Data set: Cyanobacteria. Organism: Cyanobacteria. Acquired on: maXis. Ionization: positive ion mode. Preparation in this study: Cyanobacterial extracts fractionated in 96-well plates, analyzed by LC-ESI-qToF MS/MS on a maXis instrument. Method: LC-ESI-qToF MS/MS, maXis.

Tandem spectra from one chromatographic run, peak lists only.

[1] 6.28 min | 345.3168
280.226 100
343.219 94
219.208 76
322.254 76
181.895 74
289.185 74
220.058 71
303.146 71
328.242 71
241.226 70
157.060 69
207.136 66
307.220 64
249.002 63

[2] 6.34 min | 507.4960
140.068 100
402.248 79
416.828 67
381.179 65
435.081 64
155.062 62
421.223 62
334.142 61
189.088 60
221.148 58
246.106 58
139.006 55
390.845 55
304.045 54

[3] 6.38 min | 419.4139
397.767 100
398.959 67
143.089 59
365.112 56
211.092 55
232.879 54
363.194 53
193.078 49
303.126 49
145.007 47
195.166 47
417.224 46
143.063 45
156.074 45

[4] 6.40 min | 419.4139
417.221 100
171.059 55
193.084 48
239.087 46
300.163 35
341.214 34
397.751 34
291.160 34
215.174 33
316.837 33
373.213 33
261.153 31
267.162 31
227.130 31

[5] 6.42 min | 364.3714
362.238 100
321.204 87
226.952 68
223.127 50
249.150 42
362.148 42
222.149 40
123.116 39
137.101 39
129.056 38
181.078 37
323.220 37
289.224 36
149.022 34

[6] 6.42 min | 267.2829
179.143 100
180.145 13
265.140 12
251.212 12
203.141 10
221.159 9
201.112 9
174.102 9
149.128 8
207.185 8
109.100 8
249.256 8
155.101 7
169.162 7

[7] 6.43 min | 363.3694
361.235 100
321.202 45
286.309 14
257.188 11
99.078 11
281.046 11
322.202 11
351.930 10
286.965 10
311.926 10
325.872 10
269.179 10
319.232 10
159.107 9

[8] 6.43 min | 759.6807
632.328 100
633.331 52
359.216 46
339.188 37
363.239 27
419.180 27
486.852 24
247.156 23
327.188 23
355.173 22
639.330 22
109.069 22
135.005 22
347.220 22

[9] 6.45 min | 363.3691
361.233 100
321.204 20
322.204 16
151.013 12
255.032 11
316.947 11
226.956 10
137.061 10
293.214 10
325.283 9
278.099 9
294.951 9
201.039 9
236.139 9

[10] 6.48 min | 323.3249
321.199 100
198.081 49
119.048 46
306.183 45
134.107 44
321.157 44
261.077 43
123.083 42
197.078 41
209.947 41
321.698 41
193.893 40
285.285 40
139.112 39

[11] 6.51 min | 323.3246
197.078 100
321.200 37
259.177 25
282.115 25
319.233 25
175.091 24
257.112 23
303.265 23
261.186 22
237.134 22
251.158 21
261.077 21
321.166 21
199.108 20

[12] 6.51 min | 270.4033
179.141 100
127.112 55
225.186 54
223.170 46
177.161 40
251.199 38
206.172 31
165.910 30
215.095 29
97.090 25
195.169 25
223.130 23
137.127 22
154.038 21

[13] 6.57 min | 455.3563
453.281 100
385.186 26
375.213 23
99.966 21
85.012 18
431.694 18
345.110 18
121.062 17
331.190 17
377.326 17
238.174 16
376.913 16
413.254 16
160.085 15

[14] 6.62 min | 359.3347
357.204 100
279.195 86
280.191 79
323.219 67
191.074 56
91.054 52
231.152 50
137.095 48
198.088 47
185.115 44
196.093 44
301.183 43
249.028 42
178.095 41

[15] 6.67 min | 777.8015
403.239 100
667.739 85
138.938 75
743.333 75
226.956 73
304.945 73
239.229 72
80.993 69
187.110 69
498.309 69
521.301 69
579.137 69
441.170 68
307.148 66

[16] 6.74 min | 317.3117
315.226 100
183.117 34
255.174 28
237.161 27
199.145 25
301.212 20
171.118 19
273.188 19
315.109 18
143.085 17
247.167 17
169.102 17
175.116 16
211.149 16

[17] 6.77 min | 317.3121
315.225 100
255.171 16
237.160 14
247.171 14
315.175 14
183.118 12
315.185 12
315.104 11
151.079 10
142.078 9
269.196 8
291.099 8
315.271 8
255.125 8

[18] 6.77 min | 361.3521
359.219 100
313.180 65
359.126 31
231.130 25
314.178 24
246.132 20
222.073 19
159.082 17
199.106 16
161.096 15
147.114 14
343.224 14
286.305 14
127.111 14

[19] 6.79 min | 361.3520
359.221 100
313.176 63
232.146 45
249.144 36
343.227 23
171.086 21
359.155 20
103.051 20
158.974 19
341.215 19
299.156 19
322.094 19
186.098 19
261.186 19

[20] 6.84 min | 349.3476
309.202 100
347.219 84
305.211 68
194.131 47
306.215 45
128.059 44
291.212 41
308.185 40
164.118 37
275.121 36
259.130 36
310.195 34
315.190 34
119.085 33

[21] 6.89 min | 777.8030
497.303 100
313.269 72
521.305 62
226.959 46
345.103 44
575.723 43
775.424 42
220.121 41
149.139 39
359.215 38
475.327 38
401.232 37
269.131 36
288.918 36

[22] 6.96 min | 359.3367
357.201 100
271.126 64
317.206 58
279.189 49
294.220 43
292.204 42
176.082 41
229.129 39
257.188 39
262.162 38
137.099 36
142.980 36
232.142 35
295.211 35

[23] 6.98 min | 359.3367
357.199 100
313.185 73
304.042 62
294.221 59
341.210 59
226.226 58
230.124 53
233.119 49
343.225 49
213.156 48
229.124 48
282.738 48
306.121 48
280.191 47

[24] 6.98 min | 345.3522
259.130 100
343.218 64
342.293 49
260.131 48
309.273 46
279.189 44
300.279 43
201.164 42
93.080 40
128.971 39
163.148 39
185.055 39
95.046 38
168.091 38

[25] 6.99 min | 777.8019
498.317 100
497.308 96
521.312 71
359.216 51
775.432 45
566.896 41
265.958 39
421.249 39
437.993 39
418.933 37
326.139 37
260.139 36
291.113 36
308.346 33

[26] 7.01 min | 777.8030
498.311 100
497.307 80
521.304 43
313.279 42
200.952 41
325.094 38
396.317 38
225.165 37
263.891 37
499.303 37
331.160 36
487.305 36
213.130 34
211.133 33

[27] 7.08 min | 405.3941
387.250 100
403.246 88
345.238 68
403.283 62
392.254 55
203.101 45
375.210 42
155.106 42
209.056 41
402.272 41
129.070 39
207.136 38
324.272 38
289.221 37

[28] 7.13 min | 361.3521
359.222 100
139.079 98
302.261 98
310.178 98
319.231 98
340.942 92
277.217 87
292.965 87
317.237 87
127.110 84
302.780 84
342.214 82
158.964 81
161.118 81

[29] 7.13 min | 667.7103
345.240 100
346.244 15
329.208 9
347.252 8
342.231 6
431.114 4
341.199 3
435.206 3
369.130 3
361.233 3

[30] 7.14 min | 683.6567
345.240 100
346.240 30
361.233 25
347.241 13
369.235 11
381.224 9
341.213 9
306.224 8
362.239 7
332.711 7
262.876 7
95.085 7
316.193 6
320.150 6

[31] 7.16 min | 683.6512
345.239 100
361.233 57
346.243 41
341.207 11
343.222 11
347.247 7
299.104 7
533.729 6
305.160 6
120.990 6
363.201 6
125.015 6
362.241 6
403.303 6

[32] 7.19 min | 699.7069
361.236 100
362.239 35
363.239 11
379.244 11
383.212 10
375.244 9
276.128 9
280.193 9
298.911 9
230.931 8
495.265 8
378.239 8
359.277 7
496.239 7

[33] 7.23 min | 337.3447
293.211 100
294.213 34
249.145 23
195.136 11
121.064 10
277.175 8
133.097 8
95.087 7
264.243 6
275.200 6
265.230 6
203.175 6
248.149 6
229.077 6

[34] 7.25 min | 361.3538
274.188 100
235.130 39
275.192 34
233.151 32
343.222 30
223.132 24
306.177 21
359.222 19
259.167 12
226.962 12
329.204 11
174.097 10
344.245 10
275.161 9

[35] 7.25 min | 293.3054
160.132 100
249.183 77
203.176 48
142.126 41
205.130 41
159.121 40
273.230 37
140.111 35
247.090 35
102.103 32
105.068 32
149.019 32
133.102 29
269.172 28

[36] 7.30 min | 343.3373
341.207 100
327.233 77
320.702 76
303.119 73
341.269 70
238.097 69
181.105 58
341.724 58
203.146 57
207.182 54
240.242 52
298.756 50
276.151 49
159.117 48

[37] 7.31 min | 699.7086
361.235 100
315.192 29
362.238 23
359.218 18
234.156 14
343.224 11
275.161 8
363.242 6
316.196 5
314.188 5
360.226 4
344.228 4
235.131 4

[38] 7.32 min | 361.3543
315.194 100
234.159 37
359.220 34
275.162 19
316.195 18
343.225 14
235.132 9
344.230 7
341.208 6
263.161 5
314.185 5
235.161 5
273.183 4
303.192 4

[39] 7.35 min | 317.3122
315.225 100
155.107 42
133.107 33
119.086 28
315.193 28
197.142 24
171.114 23
211.148 23
175.115 22
173.132 21
145.101 21
315.159 21
149.129 20
105.068 20

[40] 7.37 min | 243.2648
228.161 100
186.114 66
213.137 58
171.090 41
201.138 38
198.115 27
200.129 27
187.117 21
170.080 18
227.157 15
185.104 15
240.980 10
193.095 10
196.113 9

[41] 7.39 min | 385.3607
219.099 100
259.132 78
189.088 42
260.131 37
276.169 34
178.095 32
207.100 32
181.080 30
299.161 29
220.102 28
213.124 27
233.149 25
319.223 25
211.153 20

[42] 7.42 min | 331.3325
329.246 100
329.203 66
329.162 26
225.096 18
159.122 17
185.166 17
211.066 16
117.068 15
278.129 15
211.147 15
281.242 15
167.088 14
234.156 14
129.985 14

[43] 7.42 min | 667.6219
343.223 100
344.227 30
361.234 21
331.224 16
332.225 10
665.380 10
231.142 10
220.939 9
345.231 9
346.243 9
347.209 9
143.089 8
226.950 8
402.109 8

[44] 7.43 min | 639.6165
343.224 100
344.229 45
319.225 42
320.226 14
331.228 10
191.112 8
344.282 8
134.100 7
236.959 7
265.114 7
441.952 7
370.234 6
361.240 6
372.160 6

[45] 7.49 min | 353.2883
271.094 100
189.014 28
171.004 13
272.094 10
331.304 10
273.096 10
275.200 9
319.243 9
336.260 9
344.238 9
316.908 9
351.282 7
195.116 7
288.916 7

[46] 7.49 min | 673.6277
343.224 100
344.228 25
353.170 13
345.231 5
354.176 5

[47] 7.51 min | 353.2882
271.094 100
189.015 41
272.095 14
218.167 7
351.254 7
289.114 7
190.015 6
300.037 6
117.089 6
145.103 5
235.891 5
348.099 5
153.096 5
191.019 5

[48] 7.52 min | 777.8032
497.304 100
521.305 52
498.310 49
337.270 47
313.278 38
226.953 27
489.252 21
179.177 20
239.237 19
490.013 19
576.503 18
490.242 17
365.983 17
361.244 16

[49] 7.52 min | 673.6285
343.224 100
344.227 22
353.169 14
271.094 7
347.251 6
669.415 4
189.017 4
253.097 4
305.170 3
348.248 3
245.024 3
354.168 3

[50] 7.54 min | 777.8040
497.307 100
521.308 67
498.314 37
522.317 37
313.275 27
343.224 19
476.320 14
191.140 14
522.486 13
337.270 13
440.181 13
447.277 13
485.922 13
776.139 13

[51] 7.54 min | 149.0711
135.103 100
120.080 21
136.933 20
134.096 17
123.968 14
106.068 13
112.962 13
130.085 13
94.061 12
105.073 12
128.948 12
146.976 12
88.981 12
121.027 11

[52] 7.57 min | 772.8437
497.303 100
313.274 92
575.502 54
521.309 40
615.496 34
337.276 32
363.211 28
497.460 27
314.279 26
315.165 25
317.175 24
498.901 24
427.200 23
214.131 23

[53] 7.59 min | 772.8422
497.306 100
521.305 87
313.273 69
575.506 38
522.305 37
239.230 31
337.277 31
498.317 29
338.276 28
576.515 28
127.111 22
137.141 22
226.097 22
770.424 20

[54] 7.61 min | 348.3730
346.237 100
186.134 87
133.102 85
121.104 71
291.232 65
133.084 64

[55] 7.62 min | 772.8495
497.307 100
521.313 38
576.504 35
337.275 32
313.277 31
226.948 27
575.503 24
498.319 22
151.148 19
355.099 19
719.025 18
350.886 17
301.052 16
259.116 16

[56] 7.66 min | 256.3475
116.107 100
239.152 89
191.134 83
213.924 81
91.052 77
173.971 74
196.113 74
237.214 70
234.226 66

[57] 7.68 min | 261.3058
259.292 100
188.069 53
111.081 48
105.071 40
215.135 40
259.148 39
161.134 38
187.148 38
161.091 37
233.183 37
201.121 36
145.098 35
163.151 35
215.174 35

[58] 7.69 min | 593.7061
313.273 100
337.272 83
575.502 43
338.277 34
576.511 18
257.249 17
161.129 14
263.238 13
208.019 11
301.176 11
265.153 11
314.273 11
181.113 10
159.135 10

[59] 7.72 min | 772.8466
497.304 100
313.270 44
337.277 38
226.947 37
521.303 35
498.321 30
575.498 27
314.279 23
295.201 20
317.135 19
299.125 19
577.518 18
229.111 18
223.139 17

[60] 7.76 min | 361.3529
343.225 100
226.948 51
319.217 27
249.143 25
359.163 24
345.237 23
344.228 22
359.212 18
158.966 16
152.152 16
238.140 16
189.119 15
234.160 14
276.171 14
